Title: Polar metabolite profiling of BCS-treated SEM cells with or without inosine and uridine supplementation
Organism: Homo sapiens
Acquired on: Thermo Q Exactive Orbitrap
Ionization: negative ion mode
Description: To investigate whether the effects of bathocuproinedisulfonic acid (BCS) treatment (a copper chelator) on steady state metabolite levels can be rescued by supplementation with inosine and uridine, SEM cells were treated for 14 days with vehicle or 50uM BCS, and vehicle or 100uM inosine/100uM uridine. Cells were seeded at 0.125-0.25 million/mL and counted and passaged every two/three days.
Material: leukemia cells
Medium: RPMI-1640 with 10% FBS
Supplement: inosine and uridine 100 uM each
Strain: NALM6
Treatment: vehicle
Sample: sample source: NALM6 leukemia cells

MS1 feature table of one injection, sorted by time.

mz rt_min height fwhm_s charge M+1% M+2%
313.877 12.94 4.0e4 8 - - -
329.846 12.94 2.9e4 8 - - -
226.182 12.94 2.8e4 8 - - -
116.008 12.96 6.6e4 24 - - -
291.982 12.96 6.0e4 12 - - -
210.992 12.98 1.6e5 17 - - -
136.966 12.98 6.9e4 25 - - -
293.997 12.98 6.4e4 68 - - -
186.989 12.98 6.0e4 12 - - -
180.031 12.98 4.6e4 25 - - -
353.036 12.98 3.9e4 13 - - -
82.961 12.98 3.9e4 7 - - -
154.961 12.98 3.8e4 14 - - -
146.026 13.00 4.1e4 11 - - -
319.031 13.02 4.4e5 31 - - -
225.008 13.02 6.3e4 9 - - -
198.987 13.02 5.0e4 32 - - -
309.915 13.02 5.0e4 18 - - -
251.962 13.02 4.1e4 8 - - -
235.171 13.02 3.8e4 8 - - -
143.036 13.02 3.8e4 8 - - -
96.960 13.04 7.7e5 5 - - -
521.059 13.04 2.7e5 37 1 20 -
467.067 13.04 6.6e4 27 - - -
197.996 13.04 6.2e4 53 - - -
90.028 13.04 4.3e4 13 - - -
377.036 13.04 4.2e4 13 - - -
243.015 13.04 3.9e4 8 - - -
128.037 13.06 1.3e6 25 - - -
146.047 13.06 1.9e5 17 - - -
386.008 13.06 8.5e4 18 - - -
137.534 13.06 5.0e4 11 - - -
118.024 13.06 4.3e4 21 - - -
429.058 13.06 4.2e4 9 - - -
342.044 13.08 9.2e5 17 1 12 10
345.058 13.08 8.9e5 17 1 16 7
159.529 13.08 6.2e5 12 2 17 -
364.026 13.08 2.5e5 17 - - -
233.031 13.08 1.4e5 19 - - -
196.062 13.08 1.1e5 13 - - -
358.018 13.08 9.6e4 14 - - -
790.941 13.08 7.1e4 15 - - -
707.081 13.08 6.7e4 9 - - -
505.064 13.08 6.3e4 18 - - -
213.079 13.08 5.9e4 42 - - -
343.031 13.08 5.8e4 23 - - -
243.051 13.08 4.7e4 11 - - -
520.077 13.08 4.6e4 7 - - -
240.052 13.10 1.6e6 13 1 12 -
216.052 13.10 6.0e5 13 1 10 -
424.036 13.10 2.6e5 12 - - -
435.078 13.10 2.4e5 43 - - -
277.943 13.10 2.4e5 51 - - -
373.041 13.10 2.0e5 20 - - -
172.063 13.10 1.7e5 13 - - -
685.100 13.10 1.4e5 11 - - -
425.038 13.10 1.4e5 14 - - -
128.529 13.10 1.2e5 11 - - -
537.053 13.10 7.9e4 26 - - -
172.933 13.10 6.9e4 18 - - -
567.065 13.10 6.2e4 54 - - -
595.993 13.10 5.5e4 21 - - -
391.052 13.10 5.3e4 17 - - -
367.040 13.10 5.0e4 11 - - -
557.081 13.10 4.8e4 13 - - -
80.017 13.10 4.7e4 11 - - -
586.993 13.10 4.4e4 18 - - -
130.016 13.10 4.4e4 116 - - -
111.030 13.10 4.4e4 43 - - -
288.975 13.10 4.2e4 19 - - -
365.975 13.10 3.6e4 9 - - -
80.965 13.12 7.1e5 13 - - -
418.030 13.12 6.7e5 13 1 14 -
663.116 13.12 2.8e5 12 1 29 -
284.041 13.12 2.1e5 13 - - -
641.134 13.12 1.6e5 9 - - -
479.068 13.12 1.5e5 32 - - -
539.069 13.12 1.0e5 24 - - -
215.020 13.12 9.2e4 36 - - -
151.982 13.12 9.1e4 35 - - -
716.037 13.12 8.5e4 12 - - -
523.074 13.12 6.0e4 18 - - -
328.048 13.12 5.9e4 13 - - -
783.068 13.12 4.7e4 12 - - -
537.978 13.12 4.6e4 19 - - -
546.975 13.12 4.3e4 18 - - -
128.943 13.12 4.3e4 7 - - -
364.014 13.12 3.5e4 17 - - -
406.031 13.12 3.4e4 11 - - -
440.011 13.14 2.3e5 15 1 23 -
502.013 13.14 1.8e5 14 1 29 -
320.082 13.14 1.4e5 13 - - -
487.072 13.14 6.0e4 19 - - -
375.057 13.14 5.7e4 24 - - -
150.021 13.14 4.5e4 43 - - -
379.052 13.14 3.5e4 14 - - -
165.020 13.16 9.0e5 17 1 10 -
257.030 13.16 2.4e5 24 - - -
423.040 13.16 7.6e4 19 - - -
239.020 13.16 6.7e4 33 - - -
380.000 13.16 5.5e4 11 - - -
247.010 13.16 3.3e4 14 - - -
419.047 13.18 4.9e5 19 1 16 -
461.993 13.18 1.0e5 19 - - -
335.062 13.18 8.4e4 20 - - -
179.000 13.18 8.1e4 23 - - -
635.093 13.18 7.7e4 14 - - -
533.078 13.18 7.2e4 24 - - -
436.081 13.18 6.4e4 36 - - -
135.021 13.18 4.3e4 14 - - -
277.020 13.18 4.1e4 21 - - -
258.008 13.18 3.9e4 59 - - -
239.141 13.18 3.7e4 15 - - -
715.944 13.20 1.0e5 29 - - -
255.015 13.20 4.1e4 14 - - -
355.052 13.20 3.3e4 13 - - -
189.956 13.22 5.8e4 24 - - -
318.047 13.22 4.7e4 36 - - -
235.046 13.22 4.1e4 12 - - -
516.947 13.22 3.7e4 23 - - -
165.032 13.22 3.2e4 11 - - -
394.757 13.22 2.9e4 8 - - -
187.959 13.24 1.5e5 27 - - -
538.935 13.24 5.1e4 32 - - -
467.049 13.24 4.6e4 11 - - -
421.063 13.24 4.2e4 12 - - -
383.968 13.24 4.0e4 22 - - -
186.005 13.24 3.5e4 33 - - -
216.982 13.24 3.0e4 11 - - -
231.948 13.26 1.2e6 27 1 8 36
275.041 13.26 9.3e5 22 1 11 -
321.047 13.26 1.9e5 30 - - -
329.846 13.26 4.9e4 16 - - -
424.054 13.26 4.7e4 25 - - -
305.015 13.26 4.6e4 16 - - -
346.042 13.26 4.4e4 12 - - -
151.053 13.26 4.3e4 11 - - -
331.844 13.28 5.2e4 26 - - -
259.977 13.28 5.1e4 45 - - -
146.026 13.28 4.7e4 86 - - -
181.993 13.28 4.1e4 32 - - -
716.947 13.28 3.9e4 8 - - -
268.046 13.28 2.9e4 14 - - -
394.938 13.30 7.1e4 7 - - -
175.018 13.30 6.7e4 62 - - -
80.965 13.32 6.7e5 19 - - -
227.021 13.32 2.4e5 22 - - -
197.010 13.32 1.7e5 20 - - -
433.062 13.32 8.3e4 54 - - -
143.036 13.32 3.7e4 20 - - -
126.987 13.32 3.5e4 43 - - -
184.026 13.32 3.2e4 16 - - -
431.047 13.34 9.0e4 25 - - -
394.986 13.34 7.2e4 92 - - -
118.006 13.34 5.4e4 57 - - -
395.000 13.34 5.3e4 24 - - -
282.993 13.34 4.0e4 120 - - -
206.047 13.34 3.6e4 32 - - -
182.994 13.34 2.5e4 14 - - -
274.003 13.36 6.0e4 78 - - -
135.972 13.36 4.6e4 94 - - -
218.945 13.36 3.9e4 25 - - -
135.058 13.36 3.8e4 7 - - -
127.041 13.36 3.0e4 32 - - -
169.027 13.36 2.9e4 19 - - -
273.061 13.38 9.7e4 22 - - -
291.072 13.38 8.3e4 16 - - -
175.018 13.38 7.6e4 78 - - -
365.975 13.38 3.7e4 24 - - -
185.083 13.38 3.5e4 19 - - -
127.053 13.38 3.0e4 12 - - -
153.114 13.40 1.6e5 22 - - -
398.017 13.40 7.7e4 38 - - -
385.042 13.40 6.3e4 43 - - -
154.063 13.40 6.2e4 99 - - -
135.021 13.40 3.4e4 10 - - -
94.977 13.40 3.1e4 11 - - -
360.971 13.42 3.1e4 14 - - -
188.021 13.42 2.8e4 20 - - -
359.026 13.44 1.3e5 18 - - -
175.034 13.44 7.3e4 116 - - -
311.004 13.44 4.0e4 19 - - -
351.057 13.44 3.9e4 24 - - -
239.140 13.44 3.9e4 108 - - -
263.475 13.44 3.8e4 17 - - -
157.052 13.44 3.4e4 10 - - -
201.005 13.44 3.1e4 14 - - -
259.921 13.44 3.1e4 18 - - -
373.972 13.44 2.7e4 13 - - -
128.037 13.46 1.1e6 48 - - -
331.031 13.46 4.4e5 87 1 15 -
100.012 13.46 4.1e4 26 - - -
426.022 13.46 3.9e4 6 - - -
194.941 13.46 3.3e4 22 - - -
195.031 13.46 2.8e4 28 - - -
100.004 13.48 2.8e4 14 - - -
228.000 13.48 2.6e4 5 - - -
389.985 13.50 5.9e4 129 - - -
395.046 13.50 4.9e4 28 - - -
477.052 13.50 3.6e4 14 - - -
